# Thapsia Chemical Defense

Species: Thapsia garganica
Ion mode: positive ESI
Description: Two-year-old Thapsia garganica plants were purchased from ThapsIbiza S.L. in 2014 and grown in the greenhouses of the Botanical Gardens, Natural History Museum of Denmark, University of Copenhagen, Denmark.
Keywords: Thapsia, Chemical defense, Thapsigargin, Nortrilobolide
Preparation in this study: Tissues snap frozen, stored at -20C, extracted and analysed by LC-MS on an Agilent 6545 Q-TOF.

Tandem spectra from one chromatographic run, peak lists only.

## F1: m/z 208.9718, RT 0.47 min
40.9596   32
208.9734   100

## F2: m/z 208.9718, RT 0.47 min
42.3415   45
42.3480   16
69.0689   100
69.1025   3
126.6422   50
136.6904   9
170.2750   41

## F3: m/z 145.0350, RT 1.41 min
45.9779   5
60.9861   29
62.9813   100
63.0224   13
104.0073   39
124.9564   10

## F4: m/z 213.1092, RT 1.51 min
84.9595   13
96.9611   24
96.9838   3
96.9968   2
101.9377   6
105.9341   14
105.9540   3
105.9894   1
125.9844   6
126.9712   14
127.0156   1
131.9291   1
131.9506   13
132.0098   1
142.9599   2
172.9733   13
195.1368   12
213.1089   100

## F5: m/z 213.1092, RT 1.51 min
42.0337   25
55.9342   15
72.9369   27
84.9602   90
85.9452   22
88.0119   16
96.9602   100
97.9670   5
101.9388   23
124.9638   17
125.9841   14

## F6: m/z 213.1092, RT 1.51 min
55.9327   17
56.9422   11
62.9821   14
72.9367   29
77.0376   48
84.9594   100
85.0032   6
85.0574   5
97.9685   38
122.9478   13
135.8363   11
137.0268   9
183.0992   41
183.1520   3

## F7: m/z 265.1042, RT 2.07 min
104.1088   45
109.0626   48
109.0815   9
109.1031   6
219.8234   36
219.8551   5
219.8910   4
265.1078   100

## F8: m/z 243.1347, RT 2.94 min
72.0879   28
123.1149   41
243.1354   100

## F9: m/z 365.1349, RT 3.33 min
43.0191   100
43.0529   6
62.0557   6
257.3073   22
273.1864   44
273.2332   3
285.7393   14
347.1646   19
348.9637   66
349.0273   3

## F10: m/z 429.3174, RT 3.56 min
95.0493   22
95.0748   3
95.0924   2
110.1041   13
112.9998   10
113.0235   1
125.0262   13
261.1299   15
261.2187   1
268.1644   4
429.3178   100

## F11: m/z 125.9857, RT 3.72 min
40.9685   100
40.9898   5
84.9587   34
84.9776   5

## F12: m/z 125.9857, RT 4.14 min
40.9692   50
59.9298   13
84.9594   100
85.0055   4
